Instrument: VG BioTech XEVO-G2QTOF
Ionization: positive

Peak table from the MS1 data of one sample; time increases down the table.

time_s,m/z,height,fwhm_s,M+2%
654,654.458,4.7e2,1,-
654,482.404,4.5e2,2,-
654,153.128,6.3e2,3,-
654,297.239,7.5e2,2,-
654,171.150,6.3e2,3,-
654,241.217,4.8e2,3,-
656,112.017,6.2e2,3,-
656,352.319,6.8e2,2,-
656,333.299,4.4e2,4,-
656,284.264,9.3e2,2,-
656,279.231,6.6e2,6,-
656,617.409,5.0e2,2,-
656,547.362,4.4e2,2,-
656,635.423,6.1e2,3,-
656,381.245,5.3e2,2,-
656,317.208,5.2e2,2,-
656,614.484,4.8e2,3,-
656,128.108,7.3e2,1,-
656,653.449,1.3e3,1,-
656,377.326,7.2e2,3,-
656,599.410,1.1e3,1,-
656,633.419,9.9e2,1,-
656,616.404,8.0e2,3,-
656,249.260,6.2e2,2,-
656,240.159,4.9e2,4,-
657,617.429,1.0e3,1,-
657,317.212,8.8e2,2,-
657,240.156,4.5e2,1,-
657,617.418,1.2e3,2,-
657,526.427,4.5e2,1,-
657,265.253,4.3e2,2,-
657,616.413,9.0e2,1,-
657,615.403,7.8e2,1,-
657,381.238,5.8e2,3,-
657,377.321,4.6e2,1,-
657,570.467,4.5e2,1,-
657,615.416,5.0e2,1,-
657,181.122,1.3e3,5,-
657,482.403,6.6e2,2,-
657,163.112,4.7e2,2,-
658,297.241,5.3e2,1,-
658,570.456,4.9e2,1,-
658,526.438,4.7e2,2,-
658,503.336,5.1e2,1,-
658,255.234,4.6e2,1,-
658,128.111,4.4e2,2,-
658,377.327,1.0e3,3,-
658,268.274,8.4e2,1,-
658,249.256,5.3e2,1,-
658,438.378,5.0e2,3,-
658,284.265,1.4e3,3,-
659,333.298,5.6e2,1,-
659,149.023,8.9e2,8,-
659,110.020,4.5e2,5,-
659,268.266,4.5e2,1,-
660,149.019,6.3e2,1,-
660,637.309,1.0e3,2,-
661,297.246,5.7e2,2,-
661,225.170,5.8e2,2,-
661,284.266,1.1e3,2,-
661,297.242,5.5e2,3,-
661,153.128,5.7e2,4,-
661,171.148,9.6e2,8,-
661,268.270,5.5e2,3,-
661,236.142,4.3e2,0,-
661,621.266,4.8e2,0,-
662,356.353,8.9e2,3,-
662,315.253,4.6e2,3,-
662,124.086,5.0e2,6,-
663,240.160,9.1e2,3,-
663,255.230,5.0e2,2,-
663,610.278,4.4e2,1,-
663,284.267,4.6e2,2,-
663,153.139,4.4e2,1,-
664,608.257,4.4e2,1,-
664,610.283,4.3e2,1,-
664,225.164,7.3e2,1,-
664,202.180,5.8e2,3,-
664,200.165,4.3e2,3,-
664,240.159,9.0e2,3,-
664,254.153,4.6e2,1,-
664,279.231,5.0e2,2,-
664,285.224,7.1e2,1,-
664,184.133,4.4e2,1,-
664,285.219,6.9e2,1,-
664,181.124,5.5e2,2,-
665,225.167,7.7e2,5,-
665,100.076,4.5e2,6,-
665,181.121,4.5e2,2,-
665,236.142,4.3e2,5,-
666,171.148,8.5e2,2,-
666,235.178,5.7e2,1,-
666,153.141,4.8e2,0,-
666,1240.546,7.8e2,1,-
666,624.270,6.9e2,1,-
666,1240.527,6.5e2,2,-
666,184.134,4.3e2,1,-
666,660.225,6.3e2,1,-
666,659.246,7.0e2,1,-
667,609.287,8.7e2,1,-
667,338.345,1.1e3,2,-
667,624.281,6.0e2,1,-
667,202.177,6.0e2,1,-
667,171.144,5.0e2,1,-
667,240.162,7.5e2,1,-
667,282.223,5.6e2,1,-
667,202.180,7.5e2,3,-
668,200.165,6.5e2,1,-
668,111.020,7.2e2,4,-
668,225.169,9.9e2,2,-
668,146.980,8.4e2,17,-
668,282.279,6.3e2,1,-
668,282.221,7.8e2,2,-
668,610.282,7.2e2,1,-
668,281.246,7.3e2,2,-
669,171.149,8.4e2,9,-
669,354.334,5.3e2,2,-
669,235.178,4.9e2,1,-
669,236.142,4.9e2,1,-
669,225.166,7.5e2,1,-
669,609.285,6.9e2,1,-
669,624.287,5.0e2,1,-
669,142.096,4.8e2,3,-
669,149.022,4.8e2,3,-
669,622.288,1.1e3,1,-
669,100.075,4.8e2,1,-
670,235.179,5.4e2,1,-
670,281.248,5.5e2,4,-
670,158.116,5.0e2,1,-
670,225.169,1.1e3,1,-
670,624.275,4.5e2,2,-
670,283.262,7.0e2,1,-
671,124.086,6.5e2,5,-
671,254.153,4.7e2,3,-
671,591.261,7.9e2,1,-
671,424.281,5.0e2,2,-
671,631.238,4.6e2,1,-
671,637.264,7.3e2,2,-
671,240.159,1.2e3,6,-
671,209.151,7.9e2,3,-
671,191.143,7.6e2,1,-
671,173.133,7.4e2,2,-
672,208.169,5.1e2,2,-
672,235.183,4.5e2,2,-
672,244.189,4.4e2,1,-
672,235.176,4.7e2,1,-
673,236.143,5.2e2,3,-
673,173.132,4.7e2,1,-
673,184.132,6.2e2,2,-
673,85.078,8.8e2,1,-
674,279.233,4.8e2,1,-
674,599.407,7.1e2,1,-
674,104.106,8.7e2,4,-
674,181.159,4.4e2,1,-
674,244.190,8.6e2,1,-
674,240.160,1.0e3,4,-
674,158.116,4.3e2,2,-
674,181.125,7.0e2,1,-
674,181.122,7.0e2,2,-
674,299.202,5.0e2,1,-
675,244.188,6.2e2,1,-
675,236.140,4.4e2,1,-
675,200.165,6.2e2,1,-
675,130.158,5.1e2,6,-
676,226.183,5.1e2,1,-
676,236.143,5.7e2,1,-
676,202.180,9.5e2,9,-
676,384.359,4.4e2,1,-
676,339.346,1.0e3,1,-
676,271.273,5.6e2,2,-
677,254.156,4.5e2,1,-
677,245.116,4.6e2,6,-
677,171.149,7.4e2,7,-
677,158.117,6.5e2,1,-
678,384.347,1.3e3,3,-
678,422.303,1.2e3,4,-
678,339.343,1.3e3,2,-
678,599.410,5.7e2,1,-
678,385.356,4.5e2,1,-
679,240.160,8.0e2,1,-
679,599.405,5.6e2,1,-
679,202.184,5.8e2,1,-
679,623.285,7.4e2,1,-
679,181.123,5.2e2,2,-
679,70.064,4.9e2,0,-
679,299.195,5.1e2,1,-
679,184.133,6.1e2,8,-
680,225.168,1.1e3,3,-
680,339.337,6.1e2,1,-
680,226.182,5.3e2,3,-
680,153.141,5.7e2,1,-
680,158.120,5.4e2,0,-
681,240.159,8.3e2,1,-
681,200.128,5.5e2,2,-
681,202.180,8.9e2,11,-
681,143.129,4.7e2,1,-
681,146.978,4.9e2,2,-
682,422.304,5.8e2,1,-
682,339.346,4.5e2,1,-
682,158.119,5.2e2,1,-
